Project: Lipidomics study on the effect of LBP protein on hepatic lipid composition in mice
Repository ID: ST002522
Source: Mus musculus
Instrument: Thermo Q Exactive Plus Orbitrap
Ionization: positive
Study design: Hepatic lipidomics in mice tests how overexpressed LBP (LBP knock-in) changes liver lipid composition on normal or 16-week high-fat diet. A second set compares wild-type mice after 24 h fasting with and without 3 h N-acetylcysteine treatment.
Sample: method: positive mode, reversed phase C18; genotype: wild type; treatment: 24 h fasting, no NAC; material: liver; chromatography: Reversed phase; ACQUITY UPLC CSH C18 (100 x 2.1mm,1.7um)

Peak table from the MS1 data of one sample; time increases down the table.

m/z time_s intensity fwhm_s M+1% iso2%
679.526 685 8.3e5 8 61 -
768.588 685 8.1e5 6 - -
598.540 685 7.8e5 7 39 -
825.614 685 5.9e5 12 - -
1281.838 685 5.4e5 8 - -
822.634 686 8.1e6 5 56 -
765.576 686 1.0e6 38 - -
628.537 686 8.7e5 16 32 -
829.681 686 6.9e5 9 - -
756.552 686 6.8e5 34 56 -
878.661 686 6.6e5 5 - -
866.661 687 5.4e6 6 52 20
902.814 687 3.4e6 38 57 -
900.799 687 3.3e6 41 68 -
872.768 687 3.2e6 19 - -
904.828 687 1.8e6 35 58 -
644.561 687 1.8e6 5 - -
826.570 687 1.6e6 6 50 -
639.496 687 1.4e6 22 41 -
1175.812 687 1.2e6 6 67 29
832.580 687 1.2e6 34 66 -
850.782 687 1.1e6 36 49 -
924.798 687 1.0e6 14 62 -
926.813 687 1.0e6 34 66 -
928.830 687 9.8e5 37 69 -
668.654 687 9.6e5 6 - -
922.783 687 9.1e5 29 - -
930.845 687 8.9e5 19 66 -
700.588 687 8.5e5 6 45 -
879.818 687 8.2e5 39 40 -
849.772 687 8.0e5 19 - -
649.517 687 7.8e5 6 49 -
846.752 687 6.8e5 7 66 -
632.526 687 6.2e5 10 - -
950.814 687 5.4e5 28 92 -
879.739 687 5.1e5 35 - -
880.742 687 5.0e5 6 72 -
888.643 687 4.8e5 5 - -
825.685 689 2.2e6 7 56 -
802.570 689 1.4e6 8 43 -
670.576 689 1.2e6 5 - -
852.645 689 1.2e6 7 - -
1197.794 689 1.0e6 5 77 -
565.565 689 7.3e5 7 - -
653.550 689 6.4e5 5 - -
675.532 689 5.3e5 6 - -
568.565 690 4.6e6 7 49 -
590.547 690 9.4e5 5 37 -
666.685 690 7.0e5 7 - -
1149.797 691 1.5e6 6 79 36
1171.779 691 1.3e6 6 - -
770.602 691 1.3e6 9 43 -
794.643 691 8.7e5 8 - -
803.666 691 8.0e5 9 79 -
709.515 691 6.4e5 8 - -
1211.745 694 9.8e5 23 77 -
1180.774 694 5.9e5 28 - -
707.500 695 7.8e6 6 52 -
717.542 695 5.8e6 6 50 -
1206.789 695 4.9e6 30 64 24
850.667 695 4.8e6 9 61 16
774.635 695 3.3e6 6 54 20
740.618 695 1.9e6 6 66 -
764.573 695 1.6e6 40 - -
733.516 695 1.4e6 6 46 20
1134.786 695 9.3e5 6 63 -
367.320 695 7.7e5 6 - -
651.535 695 5.3e5 9 48 -
714.602 696 1.1e7 6 48 -
341.304 696 4.6e6 6 23 -
1189.763 696 3.3e6 27 63 29
669.544 696 3.2e6 5 44 -
645.544 696 1.9e6 8 44 -
846.633 696 1.5e6 8 63 -
385.273 696 8.8e5 6 - -
844.643 696 7.5e5 9 54 -
773.551 696 6.6e5 6 38 -
1215.779 696 6.4e5 19 74 -
1234.815 696 5.7e5 20 - -
806.604 697 9.5e6 13 51 13
916.677 697 9.1e5 5 58 28
327.288 697 7.5e5 5 - -
1108.770 697 7.4e5 6 - -
612.592 697 6.6e5 6 - -
828.589 697 6.0e5 13 43 -
1171.754 697 5.0e5 14 - -
629.511 699 9.7e6 6 45 9
782.604 699 5.3e6 8 55 -
645.486 699 1.7e6 6 38 -
606.581 699 1.6e6 5 - -
798.635 699 8.3e5 8 - -
588.571 699 8.1e5 5 - -
589.517 699 6.9e5 5 - -
628.563 699 6.8e5 5 - -
580.565 700 1.1e7 5 44 9
562.554 700 5.8e6 5 39 10
602.548 700 3.9e6 6 45 -
389.304 700 1.3e6 8 - -
799.570 700 9.1e5 6 45 -
653.550 700 7.4e5 6 45 -
799.246 700 6.5e5 5 - -
716.617 701 6.9e6 8 47 -
709.516 701 6.8e6 8 44 18
671.560 701 5.0e6 6 43 -
786.252 701 4.4e6 6 66 67
785.231 701 3.8e6 5 - -
876.682 701 2.4e6 8 51 17
890.661 701 1.6e6 6 55 29
828.645 701 1.6e6 13 51 -
854.662 701 9.4e5 13 59 -
787.225 701 7.4e5 5 - -
678.603 701 6.1e5 8 40 -
615.533 701 6.0e5 8 - -
655.527 703 8.0e6 6 46 10
671.502 703 1.8e6 8 41 -
1232.805 703 1.2e6 24 71 -
742.634 703 1.0e6 10 - -
353.304 703 7.0e5 8 - -
697.575 703 6.3e5 5 - -
633.545 703 5.2e5 6 - -
269.226 704 2.5e6 7 19 -
798.599 704 2.2e6 7 41 13
523.450 704 1.4e6 7 38 -
796.665 704 1.4e6 5 47 -
541.461 704 1.3e6 5 44 -
586.519 704 9.7e5 5 - -
744.623 704 7.1e5 10 51 -
750.558 704 6.8e5 37 66 -
828.690 705 2.1e6 5 50 -
1295.995 705 7.7e5 5 80 -
856.678 705 7.3e5 11 53 -
664.622 705 6.9e5 6 43 -
1257.977 705 5.8e5 5 82 -
648.520 706 9.4e6 6 44 9
632.597 706 5.2e6 6 51 11
730.574 706 4.3e6 10 44 -
1227.897 706 4.3e6 5 85 39
654.579 706 2.8e6 6 50 -
824.614 706 2.6e6 6 58 -
641.417 706 2.4e6 5 37 -
614.587 706 2.1e6 6 50 9
1222.941 706 1.3e6 5 88 -
704.584 706 1.2e6 6 43 -
690.565 706 9.9e5 6 43 -
827.671 706 7.4e5 8 - -
393.226 706 4.9e5 5 - -
719.558 708 3.6e6 11 54 17
770.648 708 2.9e6 6 53 -
802.570 708 1.9e6 6 61 -
1098.771 708 9.0e5 6 69 -
735.531 708 8.3e5 10 62 -
793.636 708 7.9e5 6 - -
824.553 708 4.7e5 5 - -
994.714 709 2.5e6 5 - -
606.581 709 1.8e6 5 39 -
775.669 709 1.1e6 5 65 -
588.571 709 7.5e5 4 - -
752.639 709 6.5e5 6 - -
800.651 710 7.9e6 6 48 -
591.495 710 6.0e6 5 43 -
838.627 710 2.0e6 6 46 -
646.576 710 1.7e6 6 - -
551.502 710 1.2e6 13 - -
651.532 710 6.8e5 5 - -
851.637 711 7.4e6 6 49 26
1404.169 711 1.8e6 11 95 -
629.546 711 1.6e6 11 - -
208.913 711 9.9e5 6 - -
203.668 713 9.8e6 6 - -
203.674 713 6.4e6 6 - -
203.925 713 1.5e6 11 - -
204.170 713 7.2e5 5 - -
586.540 714 1.9e6 10 44 -
844.665 715 7.2e5 12 - -
1600.342 716 9.6e6 6 108 47
819.693 716 6.6e6 6 42 -
892.678 716 2.5e6 7 68 -
787.262 716 1.9e6 6 - -
732.586 716 1.0e6 13 - -
1574.326 718 1.2e7 5 97 54
683.499 718 4.1e6 6 43 -
825.622 718 3.6e6 9 48 20
361.272 718 3.3e6 10 - -
301.229 718 2.5e6 11 - -
627.534 718 2.0e6 12 - -
287.236 718 1.6e6 8 - -
782.605 719 8.8e6 6 48 16
313.273 719 8.3e6 6 19 -
577.517 719 8.2e6 7 48 -
714.602 719 6.5e6 7 - -
633.485 719 6.4e6 6 38 -
1212.034 719 3.9e6 6 79 -
716.582 720 4.2e6 6 51 -
595.529 720 3.1e6 7 - -
808.621 720 1.4e6 8 - -
756.552 720 6.2e5 13 - -
866.661 721 6.2e6 7 57 -
1238.048 721 5.2e6 7 86 -
756.588 721 3.5e6 7 70 -
653.572 721 1.9e6 5 - -
